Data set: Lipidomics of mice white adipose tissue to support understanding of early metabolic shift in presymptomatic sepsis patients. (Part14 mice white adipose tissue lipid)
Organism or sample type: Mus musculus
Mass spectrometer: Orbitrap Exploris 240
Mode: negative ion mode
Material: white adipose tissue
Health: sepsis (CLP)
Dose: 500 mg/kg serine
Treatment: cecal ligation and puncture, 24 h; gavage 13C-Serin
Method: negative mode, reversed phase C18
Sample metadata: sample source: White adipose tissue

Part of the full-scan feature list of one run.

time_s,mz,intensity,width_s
370,657.470,1.5e5,10
371,893.154,6.9e5,7
371,203.082,3.4e5,8
371,954.124,2.8e5,3
371,940.160,2.7e5,6
371,803.105,2.5e5,6
371,818.554,2.3e5,6
371,999.161,1.9e5,8
371,992.050,1.6e5,6
371,1016.085,6.0e5,10
371,873.180,3.6e5,7
371,1020.082,2.8e5,10
371,997.161,2.2e5,9
371,850.517,1.8e5,9
371,893.518,1.7e5,6
373,762.530,9.3e5,7
373,848.438,7.5e5,8
373,916.426,4.4e5,7
373,854.456,3.0e5,8
373,864.410,1.9e5,6
373,1046.384,1.5e5,4
373,863.404,1.5e5,5
373,802.443,1.5e5,6
374,776.440,2.3e5,7
374,558.474,2.2e5,4
374,1438.970,2.2e5,3
374,816.449,1.9e5,6
374,421.226,1.7e5,11
374,865.163,1.6e5,10
374,978.398,1.5e5,6
374,880.455,1.4e5,5
374,626.460,1.4e5,3
375,695.485,3.2e5,21
376,706.481,8.4e5,10
376,771.517,3.5e5,10
376,494.106,1.9e5,18
377,930.502,2.4e5,9
377,753.540,1.5e5,12
377,868.531,5.0e5,6
377,755.174,4.2e5,7
377,758.497,2.1e5,8
377,842.147,1.8e5,4
377,768.188,1.8e5,6
377,417.071,1.5e5,3
378,800.145,7.5e5,7
378,773.204,1.8e5,4
378,1368.352,1.6e5,3
378,808.036,6.2e5,5
378,639.127,4.6e5,6
378,688.169,4.1e5,7
378,812.034,3.2e5,6
378,878.078,1.8e5,5
378,772.520,1.7e5,8
378,574.222,1.4e5,4
380,812.544,1.1e6,7
380,882.153,1.5e5,5
380,727.107,1.1e6,6
380,893.155,9.3e5,7
380,843.539,9.0e5,5
380,834.564,6.7e5,11
380,855.132,1.8e5,5
380,931.148,1.8e5,7
380,805.104,1.7e5,6
380,748.493,1.6e5,7
380,209.834,1.6e5,18
381,685.309,7.2e5,7
381,885.549,3.9e5,7
381,894.547,2.6e5,7
381,963.081,2.2e5,5
381,881.155,1.5e5,4
381,954.051,1.5e5,4
382,786.506,4.4e5,7
382,804.105,1.8e5,7
382,669.391,6.3e5,7
382,712.492,2.6e5,9
382,695.339,2.4e5,5
382,689.305,2.3e5,7
382,504.135,2.2e5,16
382,255.822,1.5e5,17
382,583.451,1.5e5,6
383,640.437,3.1e5,6
383,512.166,2.0e5,19
383,789.544,1.6e5,5
383,653.328,1.6e5,5
383,341.048,1.5e5,16
384,686.438,1.9e5,8
385,869.554,2.6e5,8
385,257.819,1.6e5,16
385,491.359,1.4e5,10
386,546.189,6.7e5,6
386,221.842,4.9e5,18
386,229.874,2.7e5,17
386,548.186,6.5e5,6
386,708.493,1.6e5,8
387,219.845,7.6e5,16
387,740.520,1.6e5,5
388,502.137,2.7e5,25
388,229.920,2.5e5,17
388,747.567,2.2e5,7
388,261.892,2.1e5,18
388,492.109,2.0e5,18
388,874.454,1.7e5,7
388,784.550,8.5e5,8
388,863.163,5.9e5,8
388,812.484,2.6e5,7
389,789.579,4.0e5,5
389,656.466,2.5e5,12
390,734.534,9.7e5,22
390,762.504,7.7e5,6
390,897.549,7.1e5,6
390,207.837,4.1e5,22
390,736.492,2.9e5,5
390,720.497,1.0e6,5
390,773.534,3.7e5,10
390,733.521,2.1e5,2
391,808.037,1.1e6,5
391,842.146,4.9e5,5
391,878.075,4.9e5,6
391,865.161,3.9e5,10
391,751.162,3.1e5,5
392,773.068,8.0e5,4
392,826.100,6.9e5,6
392,735.537,4.5e5,22
392,783.098,3.8e5,6
392,876.575,3.7e5,6
392,870.045,3.3e5,3
392,758.534,6.0e5,8
392,930.503,5.1e5,7
392,808.548,5.0e5,16
392,754.177,4.9e5,3
392,838.560,3.3e5,7
392,816.071,2.9e5,4
392,227.494,2.7e5,6
392,343.994,2.0e5,5
393,203.074,5.7e5,6
393,611.132,4.8e5,6
393,732.518,4.7e5,7
393,201.071,3.1e5,6
393,594.060,9.9e5,6
393,868.531,7.5e5,8
393,567.088,5.3e5,5
393,553.232,4.1e5,3
393,998.487,3.2e5,6
393,628.233,3.0e5,5
393,661.108,2.8e5,6
394,205.840,4.7e5,23
395,788.545,5.7e5,18
395,820.548,2.6e5,6
395,591.199,1.9e5,3
395,790.515,4.8e5,6
395,592.194,3.7e5,3
395,231.917,2.7e5,24
396,215.868,8.1e5,9
396,680.472,4.7e5,5
396,629.474,3.7e5,5
396,698.476,2.5e5,3
396,774.423,2.4e5,5
396,792.514,1.8e5,5
397,599.228,4.2e5,8
397,229.921,4.0e5,9
397,544.193,2.8e5,8
397,612.485,2.6e5,4
397,420.840,2.3e5,7
397,505.351,2.0e5,5
397,352.853,1.8e5,5
397,307.937,1.5e5,4
397,486.280,7.5e5,6
397,530.270,7.0e5,6
397,560.211,6.4e5,7
397,217.866,6.2e5,10
397,545.346,4.2e5,5
397,227.894,3.9e5,8
397,242.943,3.5e5,21
397,602.456,3.0e5,5
397,712.454,2.9e5,5
397,320.886,1.5e5,5
398,514.275,7.7e5,7
398,339.199,7.1e5,7
398,609.257,5.8e5,7
398,485.273,5.0e5,5
398,288.936,3.2e5,8
398,519.327,2.9e5,4
398,205.988,2.8e5,8
398,544.350,2.6e5,5
398,624.305,2.5e5,6
398,806.439,2.2e5,5
398,353.200,2.2e5,7
398,248.960,2.0e5,7
398,940.574,1.9e5,6
398,372.901,1.8e5,6
398,563.228,1.5e5,3
398,504.246,1.4e5,6
399,596.489,7.9e5,7
399,592.333,7.4e5,9
399,887.670,7.0e5,5
399,620.282,6.9e5,6
399,297.153,6.7e5,6
399,590.333,6.6e5,9
399,613.480,5.8e5,7
399,265.148,4.5e5,7
